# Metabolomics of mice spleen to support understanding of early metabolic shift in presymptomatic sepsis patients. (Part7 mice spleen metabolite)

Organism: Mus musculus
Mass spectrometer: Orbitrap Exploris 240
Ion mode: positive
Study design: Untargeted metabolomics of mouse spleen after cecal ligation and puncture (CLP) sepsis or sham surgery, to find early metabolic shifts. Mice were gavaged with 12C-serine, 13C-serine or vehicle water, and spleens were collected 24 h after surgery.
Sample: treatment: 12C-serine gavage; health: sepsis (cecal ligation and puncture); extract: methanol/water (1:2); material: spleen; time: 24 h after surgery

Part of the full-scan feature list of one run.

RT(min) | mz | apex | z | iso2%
0.15 | 132.958 | 2.1e6 | 1 | -
0.18 | 191.972 | 3.2e5 | - | -
0.19 | 117.959 | 1.5e6 | - | -
0.19 | 150.969 | 1.2e6 | 1 | -
0.19 | 79.956 | 4.6e5 | - | -
0.19 | 104.963 | 3.5e5 | - | -
0.19 | 264.873 | 3.0e5 | - | -
0.19 | 263.889 | 2.6e5 | - | -
0.22 | 173.029 | 2.6e5 | - | -
0.27 | 159.013 | 8.3e5 | - | -
0.34 | 117.959 | 1.3e6 | - | -
0.38 | 431.819 | 4.5e5 | - | -
0.50 | 89.964 | 5.0e5 | - | -
0.61 | 89.964 | 5.7e5 | - | -
0.61 | 462.825 | 2.9e5 | - | -
0.62 | 117.959 | 1.5e6 | - | -
0.69 | 118.086 | 8.8e5 | - | -
0.86 | 135.969 | 3.8e5 | - | -
0.87 | 89.964 | 6.8e5 | - | -
0.89 | 117.959 | 1.8e6 | 1 | -
0.90 | 265.145 | 1.5e6 | 1 | 48
0.90 | 293.119 | 1.3e6 | 1 | 42
0.90 | 130.142 | 1.1e6 | - | -
0.90 | 73.969 | 4.2e5 | - | -
0.90 | 114.091 | 2.7e5 | - | -
0.90 | 301.152 | 2.6e5 | - | -
0.91 | 204.220 | 1.9e6 | 1 | -
0.91 | 449.078 | 1.5e6 | 1 | 27
0.91 | 307.143 | 1.4e6 | 1 | 12
0.91 | 112.112 | 1.4e6 | 1 | -
0.91 | 256.134 | 8.6e5 | - | -
0.91 | 302.140 | 7.9e5 | - | -
0.91 | 217.239 | 4.9e5 | 1 | -
0.91 | 259.143 | 4.8e5 | - | -
0.91 | 85.089 | 4.5e5 | - | -
0.96 | 75.092 | 9.1e5 | 1 | -
0.96 | 208.087 | 7.9e5 | 1 | 46
0.96 | 160.181 | 7.1e5 | 1 | -
0.96 | 147.163 | 5.7e5 | 1 | -
0.96 | 246.090 | 4.7e5 | - | -
0.96 | 80.049 | 3.2e5 | - | -
0.97 | 118.086 | 7.6e5 | - | -
0.99 | 248.090 | 2.6e5 | - | -
1.00 | 275.208 | 3.0e5 | 1 | -
1.01 | 101.008 | 1.7e6 | 1 | 15
1.01 | 86.993 | 1.6e6 | 1 | 13
1.01 | 73.084 | 1.1e6 | - | -
1.01 | 218.984 | 1.1e6 | 1 | 29
1.01 | 132.998 | 1.0e6 | 1 | 18
1.01 | 216.951 | 9.4e5 | 1 | 14
1.01 | 130.965 | 7.9e5 | - | -
1.01 | 234.961 | 6.3e5 | 1 | -
1.01 | 114.988 | 6.0e5 | 1 | 61
1.01 | 232.999 | 5.3e5 | - | -
1.01 | 89.964 | 5.0e5 | - | -
1.01 | 68.982 | 4.4e5 | - | -
1.01 | 232.923 | 4.0e5 | 1 | 17
1.01 | 102.970 | 4.0e5 | - | -
1.01 | 147.014 | 3.8e5 | - | -
1.01 | 148.976 | 3.7e5 | - | -
1.01 | 120.020 | 3.6e5 | - | -
1.01 | 248.900 | 3.5e5 | - | -
1.01 | 249.949 | 3.0e5 | - | -
1.01 | 86.009 | 2.6e5 | - | -
1.05 | 284.172 | 4.1e5 | - | -
1.05 | 627.201 | 4.0e5 | - | -
1.06 | 116.071 | 2.7e5 | - | -
1.06 | 247.037 | 2.7e5 | - | -
1.07 | 298.187 | 1.6e6 | 1 | -
1.07 | 191.077 | 1.5e6 | - | -
1.07 | 112.087 | 5.6e5 | - | -
1.08 | 258.899 | 2.3e6 | - | -
1.08 | 190.912 | 2.1e6 | - | -
1.08 | 180.904 | 2.0e6 | - | -
1.08 | 174.896 | 1.9e6 | - | -
1.08 | 185.069 | 1.8e6 | 1 | 8
1.08 | 124.923 | 1.6e6 | - | -
1.08 | 90.977 | 4.6e5 | - | -
1.08 | 272.101 | 4.5e5 | - | -
1.08 | 106.951 | 4.3e5 | - | -
1.08 | 320.975 | 3.4e5 | - | -
1.08 | 84.911 | 3.2e5 | - | -
1.08 | 268.855 | 2.5e5 | - | -
1.09 | 112.896 | 1.7e6 | - | -
1.09 | 298.993 | 9.2e5 | 1 | 7
1.09 | 120.966 | 5.8e5 | - | -
1.09 | 283.019 | 4.6e5 | - | -
1.09 | 341.170 | 4.4e5 | - | -
1.09 | 336.949 | 3.2e5 | - | -
1.09 | 242.090 | 3.2e5 | - | -
1.09 | 299.112 | 3.0e5 | - | -
1.10 | 261.156 | 2.4e6 | - | -
1.10 | 234.145 | 1.9e6 | 1 | -
1.10 | 204.134 | 1.7e6 | - | -
1.10 | 203.053 | 1.2e6 | - | -
1.10 | 179.982 | 1.0e6 | - | -
1.10 | 84.081 | 7.9e5 | - | -
1.10 | 164.008 | 7.0e5 | - | -
1.10 | 129.102 | 4.7e5 | - | -
1.10 | 260.053 | 3.4e5 | - | -
